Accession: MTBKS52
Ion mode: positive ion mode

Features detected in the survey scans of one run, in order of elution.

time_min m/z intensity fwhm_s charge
15.20 563.490 2.4e1 12 -
15.20 167.990 1.9e1 5 -
15.20 598.588 1.5e1 4 -
15.20 338.325 1.4e1 9 -
15.20 552.516 4.3e1 4 -
15.20 670.589 1.9e1 5 -
15.21 636.595 4.8e1 7 -
15.21 515.326 4.7e1 11 -
15.21 576.513 4.1e1 5 -
15.21 596.571 3.4e1 4 -
15.21 518.442 2.2e1 9 -
15.21 666.630 2.2e1 4 -
15.21 497.457 1.7e1 4 -
15.21 528.511 1.5e1 3 -
15.21 215.880 1.0e1 4 -
15.21 291.604 1.0e1 3 -
15.22 564.506 4.8e1 3 -
15.22 498.472 2.4e1 5 -
15.22 572.486 2.3e1 7 -
15.22 649.596 1.9e1 4 -
15.22 670.574 1.5e1 5 -
15.22 449.237 1.3e1 3 -
15.23 592.540 4.8e1 6 -
15.23 508.242 3.8e1 18 -
15.23 660.602 3.2e1 9 -
15.23 642.555 2.6e1 5 -
15.23 704.641 1.6e1 5 -
15.23 765.427 1.5e1 5 -
15.24 594.550 4.5e1 18 -
15.24 621.569 3.2e1 7 -
15.24 138.983 3.1e1 12 -
15.24 593.553 3.0e1 4 -
15.24 637.594 2.4e1 5 -
15.24 156.994 1.9e1 6 -
15.24 698.582 1.3e1 8 -
15.25 144.982 5.8e1 13 -
15.25 548.479 5.0e1 6 -
15.25 550.497 4.9e1 8 1
15.25 620.563 3.7e1 4 -
15.25 630.561 3.2e1 5 -
15.25 577.509 2.5e1 3 -
15.25 544.445 2.0e1 2 -
15.25 603.383 1.5e1 8 -
15.25 675.597 1.4e1 2 -
15.25 536.486 5.6e1 14 -
15.25 512.478 4.3e1 4 -
15.25 546.475 3.5e1 2 -
15.25 454.407 1.4e1 2 -
15.26 560.484 5.0e1 8 -
15.26 554.526 4.3e1 7 -
15.26 702.645 1.3e1 6 -
15.27 508.460 5.0e1 8 -
15.27 522.474 4.9e1 3 -
15.27 646.577 3.4e1 10 -
15.27 575.488 2.2e1 3 -
15.27 708.659 1.8e1 4 -
15.27 442.398 1.1e1 5 -
15.27 743.410 6.1e0 7 -
15.28 552.507 4.7e1 4 1
15.28 594.560 4.6e1 4 -
15.28 579.526 2.7e1 5 -
15.28 103.967 1.4e1 6 -
15.28 112.972 1.3e1 5 -
15.28 183.961 1.3e1 5 -
15.28 229.138 1.3e1 6 -
15.28 671.570 1.2e1 5 -
15.28 111.930 9.5e0 4 -
15.29 607.553 3.0e1 5 -
15.29 514.509 2.1e1 11 -
15.29 530.434 1.4e1 6 -
15.29 507.449 1.0e1 3 -
15.29 766.652 6.6e0 6 -
15.30 600.505 2.3e1 3 -
15.30 582.174 2.2e1 4 -
15.30 569.546 2.0e1 3 -
15.30 543.170 2.0e1 4 -
15.30 663.594 1.9e1 4 -
15.30 584.464 1.8e1 6 -
15.31 562.498 5.5e1 9 -
15.31 602.530 4.3e1 12 1
15.31 664.618 3.1e1 8 -
15.31 562.101 2.5e1 3 -
15.31 605.537 2.4e1 10 -
15.31 927.171 2.2e1 5 -
15.31 492.425 1.9e1 11 -
15.31 601.503 1.6e1 5 -
15.31 115.970 5.4e1 13 -
15.31 580.544 5.3e1 4 -
15.31 618.551 4.2e1 6 -
15.31 245.875 3.7e1 7 -
15.31 114.019 2.7e1 27 -
15.31 579.532 2.6e1 4 -
15.31 100.967 2.3e1 7 -
15.31 570.547 2.1e1 6 -
15.31 136.025 1.6e1 7 -
15.31 102.512 1.5e1 8 -
15.31 730.642 1.3e1 5 -
15.31 449.231 8.1e0 4 -
15.32 146.984 3.2e1 8 -
15.32 117.966 2.8e1 7 -
15.32 591.520 2.5e1 5 -
15.32 113.971 1.6e1 8 -
15.32 137.966 1.3e1 6 -
15.33 566.529 5.3e1 12 -
15.33 223.986 4.6e1 9 -
15.33 651.617 2.7e1 5 -
15.33 676.623 2.5e1 5 -
15.33 533.440 1.1e1 4 -
15.34 634.577 4.4e1 12 -
15.34 506.444 3.3e1 4 -
15.34 498.475 2.6e1 3 -
15.34 527.498 2.2e1 4 -
15.34 541.523 1.8e1 4 -
15.34 504.429 1.4e1 4 -
15.34 493.422 1.1e1 8 -
15.34 246.883 9.1e0 5 -
15.35 716.636 1.6e1 6 -
15.35 545.433 1.4e1 2 -
15.36 383.260 4.9e1 3 -
15.36 138.981 3.6e1 10 -
15.36 621.560 2.6e1 3 -
15.36 663.617 2.1e1 4 -
15.36 241.880 2.0e1 5 -
15.36 685.587 1.6e1 4 -
15.36 101.976 1.6e1 4 -
15.36 103.961 1.3e1 4 -
15.36 620.567 5.2e1 7 -
15.36 692.578 4.9e1 3 -
15.36 515.320 3.1e1 5 -
15.36 586.487 2.6e1 9 -
15.36 558.466 2.5e1 10 -
15.36 631.551 2.1e1 5 -
15.36 102.135 1.4e1 8 -
15.36 451.372 1.2e1 4 -
15.37 522.470 5.6e1 5 -
15.37 512.487 3.5e1 10 -
15.37 506.434 3.3e1 10 -
15.37 541.168 2.9e1 4 -
15.37 509.446 1.7e1 5 -
15.37 313.892 1.5e1 4 -
15.37 167.987 1.4e1 5 -
15.37 625.616 1.4e1 4 -
15.37 967.468 1.2e1 7 -
15.37 105.962 9.1e0 4 -
15.38 526.501 5.6e1 8 -
15.38 101.513 3.6e1 16 -
15.38 581.541 2.7e1 5 -
15.39 593.538 3.5e1 9 -
15.39 520.460 3.3e1 4 -
15.39 649.585 3.0e1 4 -
15.39 703.637 1.2e1 6 -
15.40 524.488 5.5e1 3 -
15.40 554.525 4.6e1 6 -
15.40 928.165 1.6e1 6 -
15.40 156.988 1.5e1 7 -
15.40 258.898 1.3e1 4 -
15.41 145.956 5.0e1 16 -
15.41 621.583 3.2e1 3 -
15.41 482.435 2.7e1 7 -
15.41 605.551 2.6e1 4 -
15.41 704.653 2.1e1 4 -
15.41 100.958 1.2e1 3 -
15.42 580.532 5.1e1 6 -
15.42 565.519 3.6e1 9 -
15.42 563.499 3.1e1 6 -
15.42 146.979 2.6e1 8 -
15.42 645.569 2.4e1 10 -
15.42 680.639 2.2e1 4 -
15.42 215.122 1.6e1 5 -
15.42 548.489 5.1e1 7 -
15.42 165.993 4.2e1 8 -
15.42 575.492 3.8e1 7 -
15.42 453.754 2.6e1 9 -
15.42 573.455 1.8e1 5 -
15.42 492.434 1.6e1 7 -
15.42 700.613 1.6e1 6 -
15.43 688.624 2.7e1 5 -
15.43 535.471 2.3e1 5 -
15.43 558.455 1.8e1 3 -
15.43 101.973 1.4e1 6 -
15.44 634.579 5.5e1 7 -
15.44 618.548 5.0e1 9 -
15.44 574.497 4.7e1 6 -
15.44 610.571 4.4e1 4 -
15.44 553.510 4.3e1 9 -
15.44 508.459 4.1e1 5 -
15.44 468.434 2.7e1 4 -
15.44 525.498 2.6e1 5 -
15.44 521.445 2.5e1 7 -
15.44 149.021 1.0e1 8 -
15.45 648.600 4.8e1 4 -
15.45 568.539 4.7e1 8 -
15.45 494.437 3.2e1 4 -
15.45 102.132 1.3e1 6 -
15.46 182.963 5.0e1 7 -
15.46 572.475 3.6e1 8 -
15.46 511.468 2.4e1 8 -
15.46 523.470 2.3e1 4 -
15.46 514.504 1.9e1 5 -
15.46 101.968 1.5e1 12 -
